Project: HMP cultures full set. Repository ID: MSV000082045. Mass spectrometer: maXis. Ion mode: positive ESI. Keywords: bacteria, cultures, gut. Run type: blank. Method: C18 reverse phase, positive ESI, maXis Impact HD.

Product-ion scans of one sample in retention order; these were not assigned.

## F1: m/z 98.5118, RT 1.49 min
77.999:0.10 87.005:1.00 88.025:0.09 96.011:0.49 97.007:0.11

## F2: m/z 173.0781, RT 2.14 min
99.003:0.10 114.087:0.07 118.975:0.05 122.019:0.07 131.949:0.10 131.972:0.05 132.003:0.48 133.930:0.08 134.043:0.06 138.988:0.11 148.973:0.10 149.935:0.20 150.014:1.00 151.016:0.13 152.103:0.07 153.970:0.13 164.970:0.11 167.951:0.11

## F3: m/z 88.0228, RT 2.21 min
77.998:1.00

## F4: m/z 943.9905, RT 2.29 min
122.034:0.04 247.933:0.04 349.196:0.04 437.976:0.04 442.817:0.03 445.082:0.03 484.768:0.04 499.495:0.04 505.275:0.03 576.754:0.03 590.818:0.03 600.836:0.03 633.141:0.03 664.833:0.03 666.652:0.03 707.769:0.04 721.800:0.03 754.700:0.03 774.048:0.05 775.598:0.04 780.770:0.03 943.994:1.00

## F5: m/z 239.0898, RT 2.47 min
89.060:0.56 123.061:0.50 123.076:0.72 134.969:0.56 163.111:0.91 164.984:0.50 165.092:0.63 165.950:0.34 176.981:0.91 181.108:0.50 185.162:0.84 194.985:0.56 197.059:1.00 199.079:0.72 210.079:1.00 213.006:0.66 214.925:0.59 221.061:0.56

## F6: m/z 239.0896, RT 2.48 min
107.060:0.09 111.044:0.17 113.957:0.13 121.101:0.12 139.004:0.10 149.012:0.17 155.969:0.09 159.110:0.11 166.097:0.10 179.071:0.10 181.086:0.11 185.973:0.07 187.011:0.09 197.129:0.09 198.003:0.10 201.950:0.12 203.940:0.12 218.039:0.05 219.053:0.11 221.130:0.17 227.151:0.14 239.090:1.00

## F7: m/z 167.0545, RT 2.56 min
79.055:0.08 84.961:0.12 102.971:0.06 125.013:0.07 131.001:0.08 139.112:0.05 143.999:0.06 149.045:0.15 149.105:0.09 150.993:0.09 151.026:0.16 152.024:0.07 167.057:1.00

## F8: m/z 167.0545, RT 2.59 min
84.960:1.00 85.965:0.05 99.002:0.09 102.969:0.11 111.048:0.10 113.962:0.06 120.978:0.23 125.986:0.43 132.086:0.09 133.012:0.12 137.099:0.09 143.997:0.34 149.050:0.14 150.044:0.06 151.023:0.15 162.010:0.16 167.055:0.31

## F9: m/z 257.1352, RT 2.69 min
108.040:0.07 113.963:0.08 123.077:0.08 123.112:0.03 131.976:0.06 133.087:0.07 155.061:0.09 162.004:0.09 177.128:0.06 179.105:0.07 185.990:0.05 195.109:0.06 196.991:0.05 197.071:0.06 208.045:0.05 214.110:0.06 216.946:0.06 217.920:0.07 221.114:0.10 223.045:0.10 257.135:1.00

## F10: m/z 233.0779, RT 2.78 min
99.043:0.06 169.015:0.07 174.983:0.09 176.027:0.05 189.041:0.12 192.949:0.10 210.957:0.07 213.004:0.09 230.020:0.06 233.078:1.00

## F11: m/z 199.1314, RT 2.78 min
80.946:0.08 95.087:0.09 97.100:0.09 99.046:0.09 115.036:0.11 121.114:0.11 128.956:0.07 129.068:0.17 137.058:0.09 140.040:0.13 149.012:0.12 153.001:0.15 158.003:0.28 176.036:0.13 176.974:0.21 178.021:0.09 181.985:0.07 183.155:0.09 190.087:0.14 194.942:0.09 196.122:0.11 199.129:1.00

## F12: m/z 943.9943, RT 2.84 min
101.058:0.06 157.018:0.08 228.926:0.08 251.071:0.06 295.172:0.06 319.988:0.07 370.714:0.06 379.369:0.07 385.719:0.06 400.831:0.08 414.207:0.09 468.822:0.09 503.020:0.08 599.066:0.07 656.889:0.09 674.725:0.13 682.824:0.08 754.706:0.07 793.138:0.08 821.927:0.17 844.854:0.06 944.001:1.00

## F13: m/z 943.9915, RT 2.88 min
136.078:0.09 143.080:0.09 173.082:0.07 209.081:0.06 217.050:0.06 236.895:0.07 241.063:0.10 285.153:0.07 292.814:0.09 334.875:0.08 341.178:0.06 370.145:0.07 426.092:0.06 488.270:0.06 590.500:0.07 603.822:0.07 635.321:0.07 727.030:0.10 746.511:0.07 783.352:0.06 799.004:0.07 943.989:1.00

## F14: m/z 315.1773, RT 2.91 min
81.027:0.05 109.104:0.11 132.999:0.07 133.093:0.10 146.029:0.08 149.060:0.08 150.893:0.05 169.088:0.11 175.027:0.07 179.026:0.11 179.109:0.13 181.088:0.09 191.905:0.09 204.104:0.12 221.014:0.08 222.005:0.11 235.102:0.08 239.115:0.06 270.070:0.08 287.100:0.07 309.956:0.08 315.176:1.00

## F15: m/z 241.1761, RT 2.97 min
97.062:0.08 107.950:0.07 112.083:0.06 153.091:0.09 158.940:0.04 170.963:0.07 175.996:0.07 196.098:0.10 201.990:0.06 206.123:0.06 223.051:0.09 223.086:0.07 224.755:0.04 227.126:0.11 241.180:1.00

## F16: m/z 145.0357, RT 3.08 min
84.958:0.16 97.057:0.07 104.014:0.14 105.012:0.05 107.055:0.05 113.011:0.08 118.065:0.04 121.969:0.04 122.018:1.00 127.095:0.05 131.959:0.07

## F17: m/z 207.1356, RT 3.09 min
88.050:0.07 96.027:0.07 125.984:0.13 131.001:0.05 140.080:0.09 149.085:0.08 150.052:0.08 151.086:0.11 162.009:0.10 165.068:0.11 165.102:0.04 166.074:0.07 167.145:0.09 177.047:0.06 184.970:0.07 185.030:0.05 207.136:1.00

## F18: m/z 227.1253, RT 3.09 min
86.095:0.08 109.095:0.13 113.064:0.13 123.079:0.11 131.003:0.10 137.021:0.07 139.113:0.08 144.000:0.13 149.090:0.09 151.114:0.06 164.083:0.08 181.102:0.09 194.992:0.06 213.000:0.13 221.034:0.08 227.125:1.00

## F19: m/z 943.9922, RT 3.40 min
110.072:0.08 120.094:0.09 167.051:0.09 180.923:0.12 295.119:0.14 317.787:0.09 345.412:0.11 358.991:0.10 415.902:0.11 433.961:0.09 439.105:0.09 443.315:0.09 479.779:0.09 528.720:0.08 578.012:0.08 597.694:0.12 675.956:0.08 721.193:0.10 721.888:0.09 835.466:0.08 913.344:0.08 943.989:1.00

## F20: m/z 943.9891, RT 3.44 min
206.915:0.06 225.906:0.05 230.110:0.06 271.135:0.06 292.990:0.07 297.037:0.06 330.821:0.05 333.885:0.04 334.909:0.05 336.389:0.08 336.934:0.08 365.135:0.05 382.150:0.05 383.874:0.07 405.128:0.05 429.010:0.06 431.085:0.06 515.096:0.05 604.744:0.05 655.196:0.05 698.787:0.08 943.993:1.00

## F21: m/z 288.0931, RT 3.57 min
115.043:0.10 121.004:0.18 139.016:0.21 149.021:0.12 150.024:0.09 158.024:0.12 167.998:0.14 169.085:0.10 177.000:0.13 195.013:0.44 209.030:0.11 218.122:0.09 223.046:0.38 224.047:0.13 225.043:0.10 237.061:0.21 245.077:1.00 246.049:0.09 246.075:0.33 246.095:0.18 251.077:0.24 281.043:0.10

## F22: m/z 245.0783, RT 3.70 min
84.958:0.03 97.992:0.03 103.011:0.03 120.080:0.07 123.081:0.04 131.986:0.04 135.081:0.04 154.075:0.07 173.004:0.03 179.993:0.04 209.067:0.03 220.986:0.02 226.174:0.02 245.078:1.00

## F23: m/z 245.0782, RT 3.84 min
102.968:0.06 120.081:0.06 126.095:0.09 132.084:0.07 194.132:0.11 198.075:0.08 209.085:0.06 227.122:0.05 241.095:0.07 245.080:1.00

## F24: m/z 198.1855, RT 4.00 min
86.060:0.10 103.004:0.17 124.074:0.09 124.108:0.06 138.949:0.15 156.965:0.10 158.022:0.12 159.108:0.05 167.143:0.08 168.970:0.13 174.090:0.14 174.986:0.20 189.093:0.12 198.188:1.00

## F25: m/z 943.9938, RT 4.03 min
235.132:0.10 298.769:0.08 331.216:0.09 351.121:0.12 353.088:0.08 361.030:0.12 364.737:0.10 386.848:0.09 394.812:0.08 505.494:0.09 535.004:0.09 580.845:0.12 618.748:0.08 652.849:0.09 701.041:0.09 715.039:0.10 765.940:0.09 812.536:0.13 827.679:0.09 837.719:0.10 873.949:0.10 943.992:1.00

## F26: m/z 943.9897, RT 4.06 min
149.014:0.12 198.101:0.12 276.986:0.08 326.272:0.12 339.284:0.09 360.019:0.10 367.015:0.09 404.818:0.10 529.928:0.09 539.698:0.08 565.775:0.08 646.895:0.08 654.948:0.08 703.628:0.10 723.031:0.08 780.802:0.08 811.980:0.08 872.904:0.08 888.547:0.09 907.155:0.15 922.004:0.09 943.991:1.00

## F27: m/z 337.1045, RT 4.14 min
80.949:0.05 131.083:0.05 145.015:0.08 152.049:0.08 177.046:0.09 206.982:0.06 218.045:0.05 218.066:0.06 237.178:0.05 240.939:0.06 244.874:0.06 265.051:0.08 270.922:0.07 290.897:0.07 292.926:0.07 294.681:0.10 295.980:0.06 309.900:0.06 317.063:0.06 322.093:0.06 335.045:0.06 337.109:1.00

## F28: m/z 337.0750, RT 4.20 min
109.104:0.02 127.040:0.03 127.078:0.02 165.165:0.02 183.051:0.02 186.021:0.03 215.140:0.02 217.993:0.02 239.177:0.02 243.005:0.02 257.939:0.03 276.207:0.02 278.148:0.02 292.259:0.03 294.159:0.02 294.952:0.02 299.061:0.03 301.001:0.03 303.920:0.03 307.960:0.02 335.200:0.02 337.074:1.00

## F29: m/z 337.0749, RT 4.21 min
84.961:0.02 149.014:0.02 179.106:0.02 194.985:0.02 198.047:0.01 210.856:0.01 219.934:0.01 238.103:0.03 252.918:0.01 255.051:0.01 262.193:0.02 277.074:0.01 288.069:0.03 288.149:0.02 299.058:0.01 307.076:0.01 312.207:0.01 312.946:0.02 321.200:0.01 335.158:0.01 335.221:0.04 337.075:1.00

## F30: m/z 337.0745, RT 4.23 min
99.987:0.11 107.966:0.09 109.066:0.10 129.048:0.08 177.017:0.08 181.987:0.12 182.006:0.20 203.059:0.14 204.998:0.09 227.060:0.15 240.067:0.12 245.080:0.08 245.153:0.11 247.118:0.08 256.024:0.12 265.133:0.15 275.858:0.13 303.146:0.10 308.033:0.10 331.115:0.08 335.216:0.25 337.072:1.00

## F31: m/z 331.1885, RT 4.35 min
97.991:0.04 160.074:0.04 171.017:0.04 171.099:0.04 186.124:0.04 191.034:0.04 195.022:0.06 202.129:0.04 220.216:0.06 234.107:0.04 244.149:0.05 260.127:0.04 276.162:0.15 286.919:0.05 288.112:0.04 316.115:0.04 318.068:0.06 318.961:0.04 324.166:0.04 329.185:0.07 329.210:0.09 331.188:1.00

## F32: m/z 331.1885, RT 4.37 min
96.088:0.04 110.975:0.04 153.026:0.06 172.074:0.06 174.887:0.06 186.010:0.03 196.093:0.03 197.087:0.03 220.096:0.07 223.073:0.04 225.040:0.03 246.958:0.04 261.134:0.07 267.096:0.04 274.124:0.05 276.159:0.18 277.162:0.07 293.043:0.03 297.096:0.03 322.198:0.03 329.236:0.04 331.189:1.00

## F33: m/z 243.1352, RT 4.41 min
93.068:0.08 97.065:0.07 141.115:0.07 151.113:0.05 186.007:0.11 197.008:0.09 200.203:0.09 200.945:0.08 210.130:0.08 215.058:0.06 221.044:0.08 232.122:0.05 243.135:1.00

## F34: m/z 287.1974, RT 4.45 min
110.976:0.09 116.002:0.08 141.020:0.15 148.903:0.11 166.887:0.07 169.008:0.08 171.183:0.12 184.953:0.12 192.980:0.09 205.013:0.10 205.163:0.09 208.969:0.09 219.015:0.08 224.998:0.13 228.119:0.09 240.900:0.08 243.731:0.10 252.997:0.10 262.907:0.07 266.903:0.08 285.199:0.11 287.194:1.00

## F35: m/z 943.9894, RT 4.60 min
139.038:0.09 179.007:0.06 185.076:0.06 325.960:0.07 335.098:0.08 351.884:0.08 376.119:0.06 391.093:0.07 446.793:0.07 462.835:0.08 466.102:0.06 498.954:0.07 592.941:0.06 627.672:0.07 661.369:0.11 673.180:0.08 677.300:0.11 717.154:0.07 762.702:0.08 921.997:0.07 941.861:0.06 943.991:1.00

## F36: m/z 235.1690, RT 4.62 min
102.970:0.08 132.078:0.08 159.005:0.07 179.107:0.12 180.971:0.11 181.112:0.06 183.961:0.10 190.961:0.07 194.989:0.09 210.972:0.05 212.993:0.08 223.114:0.11 235.171:1.00

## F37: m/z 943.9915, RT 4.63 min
189.899:0.12 250.978:0.10 261.135:0.08 275.303:0.14 329.814:0.10 351.995:0.11 416.240:0.14 422.838:0.09 431.726:0.10 432.525:0.10 472.776:0.10 480.841:0.09 509.876:0.18 574.966:0.12 621.441:0.08 659.901:0.10 716.991:0.14 767.965:0.12 832.700:0.12 868.942:0.09 885.076:0.09 943.989:1.00

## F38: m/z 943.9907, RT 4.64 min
248.974:0.06 303.044:0.10 303.875:0.06 387.301:0.10 505.823:0.09 560.767:0.10 589.463:0.07 651.199:0.07 656.030:0.06 687.759:0.06 705.209:0.07 711.762:0.11 728.685:0.06 753.599:0.08 781.887:0.07 802.742:0.06 856.628:0.07 859.928:0.08 862.997:0.08 866.575:0.06 900.790:0.07 943.990:1.00

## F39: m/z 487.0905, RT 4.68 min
98.973:0.03 130.994:0.03 136.010:0.02 142.002:0.05 220.928:0.03 239.987:0.03 245.049:0.02 247.909:0.03 258.022:0.03 269.015:0.04 290.891:0.03 308.922:0.02 333.939:0.03 341.066:0.02 345.867:0.03 351.188:0.04 353.018:0.03 374.155:0.03 452.953:0.03 481.106:0.02 485.128:0.04 487.090:1.00

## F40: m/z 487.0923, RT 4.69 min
109.101:0.04 125.095:0.04 126.030:0.03 197.020:0.04 237.081:0.03 246.965:0.03 253.031:0.03 276.025:0.03 285.032:0.04 287.098:0.04 296.122:0.03 309.011:0.04 318.830:0.03 338.022:0.03 350.907:0.03 397.943:0.03 408.471:0.03 408.905:0.04 434.981:0.03 465.018:0.03 485.134:0.06 487.091:1.00

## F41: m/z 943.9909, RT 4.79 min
159.009:0.06 197.076:0.06 215.065:0.07 282.903:0.06 344.020:0.08 350.845:0.06 432.891:0.06 451.885:0.06 470.767:0.07 519.962:0.07 590.704:0.08 634.743:0.06 716.529:0.06 725.918:0.05 727.781:0.06 755.023:0.08 762.961:0.05 773.032:0.11 814.087:0.06 849.453:0.08 917.595:0.10 943.994:1.00

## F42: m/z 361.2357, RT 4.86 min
128.999:0.06 160.944:0.07 196.964:0.06 209.119:0.11 226.926:0.06 228.910:0.05 241.014:0.05 244.901:0.06 257.057:0.05 258.986:0.07 269.024:0.06 269.947:0.11 279.004:0.06 301.244:0.06 304.993:0.08 312.012:0.05 316.279:0.07 321.017:0.05 341.244:0.05 345.129:0.06 354.903:0.05 361.233:1.00

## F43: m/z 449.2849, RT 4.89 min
91.060:0.12 100.918:0.11 143.996:0.11 149.049:0.24 172.008:0.10 175.909:0.09 193.998:0.10 209.010:0.21 209.031:0.09 223.058:0.36 224.060:0.14 225.043:0.48 226.056:0.15 291.936:0.09 315.027:0.09 359.034:0.13 361.031:0.11 387.986:0.09 392.245:0.09 429.091:0.20 447.270:0.09 449.288:1.00

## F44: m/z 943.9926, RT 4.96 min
151.004:0.07 299.919:0.07 321.234:0.07 327.078:0.08 344.825:0.07 345.190:0.07 375.061:0.07 398.915:0.07 400.942:0.09 451.945:0.07 553.714:0.11 591.129:0.08 631.491:0.08 661.159:0.08 748.972:0.07 754.565:0.08 806.638:0.07 862.314:0.08 900.881:0.08 915.811:0.09 925.021:0.07 943.993:1.00

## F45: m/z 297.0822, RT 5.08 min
91.057:0.22 178.995:0.13 190.996:0.15 196.939:0.21 205.015:0.24 207.029:0.32 209.009:0.32 215.096:0.14 223.023:0.23 223.048:0.17 225.039:1.00 226.043:0.19 229.003:0.32 248.989:0.17 265.014:0.37 266.021:0.14 266.997:0.79 267.996:0.32 281.046:0.54 282.048:0.22 283.030:0.90 284.029:0.22

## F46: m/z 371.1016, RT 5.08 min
91.058:0.34 97.102:0.11 117.960:0.09 147.064:0.08 149.044:0.39 167.056:0.19 243.030:0.09 253.102:0.08 265.022:0.10 267.007:0.17 268.974:0.26 271.075:0.10 285.008:1.00 286.009:0.10 287.156:0.10 289.014:0.09 293.023:0.08 302.146:0.08 355.068:0.72 356.063:0.26 357.068:0.26 369.117:0.10

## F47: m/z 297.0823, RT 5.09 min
80.948:0.23 133.011:0.23 191.000:0.57 194.995:0.25 207.028:0.23 209.016:0.57 210.012:0.18 223.032:0.19 224.037:0.20 225.035:0.37 227.023:0.49 246.020:0.19 248.980:0.33 249.989:0.22 265.015:0.23 267.005:0.56 268.008:0.31 268.970:0.21 281.050:0.71 282.052:0.19 283.035:1.00 285.030:0.28

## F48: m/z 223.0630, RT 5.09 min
84.958:0.09 119.051:0.08 119.088:0.17 122.913:0.08 133.012:0.08 149.026:0.27 152.064:0.08 156.981:0.09 159.968:0.09 171.005:0.09 190.995:0.25 192.004:0.16 197.007:0.11 201.162:0.19 207.032:0.43 208.032:0.16 208.060:0.09 209.008:0.64 210.002:0.08 210.258:0.11 210.992:0.10 223.062:1.00

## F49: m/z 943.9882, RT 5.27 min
107.965:0.10 117.996:0.12 245.118:0.12 298.960:0.16 311.200:0.11 335.921:0.10 364.730:0.12 404.896:0.09 415.900:0.08 418.987:0.08 435.890:0.10 463.784:0.09 584.568:0.08 635.027:0.08 651.870:0.08 654.702:0.08 655.342:0.09 672.717:0.09 697.106:0.09 722.820:0.11 932.600:0.10 943.994:1.00

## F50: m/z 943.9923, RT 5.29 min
80.948:0.12 115.036:0.12 199.028:0.10 209.083:0.10 324.884:0.10 359.866:0.13 383.352:0.15 479.834:0.12 482.249:0.12 483.943:0.11 560.701:0.10 563.419:0.14 573.561:0.10 595.727:0.13 628.544:0.10 660.692:0.12 662.119:0.12 702.111:0.10 758.592:0.12 797.700:0.12 813.069:0.12 943.987:1.00

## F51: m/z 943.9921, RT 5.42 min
151.982:0.06 152.885:0.06 178.053:0.05 233.038:0.11 353.908:0.06 373.915:0.07 388.911:0.08 406.828:0.07 429.196:0.06 431.334:0.09 436.790:0.07 446.909:0.10 450.041:0.07 498.129:0.06 522.901:0.08 538.859:0.07 776.711:0.06 791.348:0.07 878.164:0.07 880.793:0.06 887.162:0.06 943.993:1.00

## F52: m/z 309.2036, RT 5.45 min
137.093:0.05 159.964:0.04 181.126:0.05 184.848:0.04 188.987:0.03 189.088:0.03 197.051:0.07 211.145:0.05 220.967:0.05 221.154:0.05 225.044:0.11 250.257:0.04 251.167:0.04 252.929:0.05 256.083:0.06 262.224:0.05 282.989:0.05 302.939:0.05 307.047:0.04 307.168:0.06 307.218:0.05 309.204:1.00

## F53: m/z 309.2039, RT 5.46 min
116.002:0.05 137.040:0.04 137.963:0.05 140.998:0.04 146.007:0.04 161.133:0.05 178.095:0.04 179.049:0.07 221.098:0.05 221.139:0.06 225.052:0.05 243.971:0.05 248.147:0.04 251.130:0.04 262.174:0.05 265.949:0.04 268.309:0.05 274.979:0.05 278.164:0.05 300.002:0.04 307.152:0.04 309.201:1.00

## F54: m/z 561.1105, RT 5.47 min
224.071:0.01 224.898:0.01 225.058:0.02 226.048:0.01 274.895:0.01 281.048:0.01 282.950:0.01 298.924:0.01 299.063:0.01 322.973:0.01 344.979:0.01 346.985:0.01 377.190:0.01 387.461:0.01 424.491:0.01 439.146:0.01 457.801:0.01 498.497:0.01 499.340:0.01 507.506:0.01 559.146:0.03 561.110:1.00

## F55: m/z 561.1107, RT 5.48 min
210.974:0.01 223.065:0.01 225.042:0.01 227.027:0.01 246.022:0.01 299.060:0.01 358.989:0.01 561.110:1.00

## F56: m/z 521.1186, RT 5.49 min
178.999:0.05 191.002:0.15 207.030:0.21 209.011:0.27 210.010:0.07 211.006:0.15 223.062:0.84 224.066:0.22 225.043:1.00 226.044:0.22 227.021:0.20 266.996:0.19 268.004:0.08 268.999:0.04 281.052:0.16 282.053:0.07 283.032:0.07 297.079:0.11 298.083:0.05 299.061:0.99 300.064:0.24 301.058:0.21

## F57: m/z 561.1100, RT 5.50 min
107.009:0.01 164.960:0.01 223.063:0.01 225.057:0.01 301.054:0.01 377.445:0.01 431.711:0.01 485.586:0.01 561.110:1.00

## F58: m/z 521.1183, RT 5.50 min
185.133:0.05 191.000:0.13 192.000:0.06 193.000:0.05 207.031:0.12 209.014:0.25 223.064:0.86 224.067:0.20 225.042:1.00 226.043:0.23 227.021:0.18 228.038:0.06 247.974:0.06 249.997:0.05 267.006:0.06 281.050:0.36 283.030:0.08 285.031:0.06 297.086:0.10 299.063:0.91 300.062:0.18 301.057:0.14

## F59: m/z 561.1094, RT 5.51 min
169.017:0.02 169.067:0.01 214.068:0.01 227.006:0.02 253.096:0.01 301.093:0.02 308.844:0.01 316.006:0.01 316.938:0.01 349.233:0.02 358.019:0.01 368.976:0.02 371.923:0.01 376.919:0.02 397.001:0.02 414.001:0.01 423.059:0.02 433.949:0.01 498.489:0.02 528.503:0.02 559.135:0.02 561.111:1.00

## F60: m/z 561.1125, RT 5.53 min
187.027:0.02 223.102:0.02 224.062:0.02 228.917:0.02 229.053:0.02 277.934:0.02 302.059:0.02 316.877:0.03 342.199:0.02 356.075:0.02 363.312:0.02 384.954:0.02 387.929:0.02 396.988:0.02 398.094:0.02 415.894:0.02 531.500:0.02 532.464:0.02 553.842:0.02 559.140:0.03 559.375:0.02 561.109:1.00
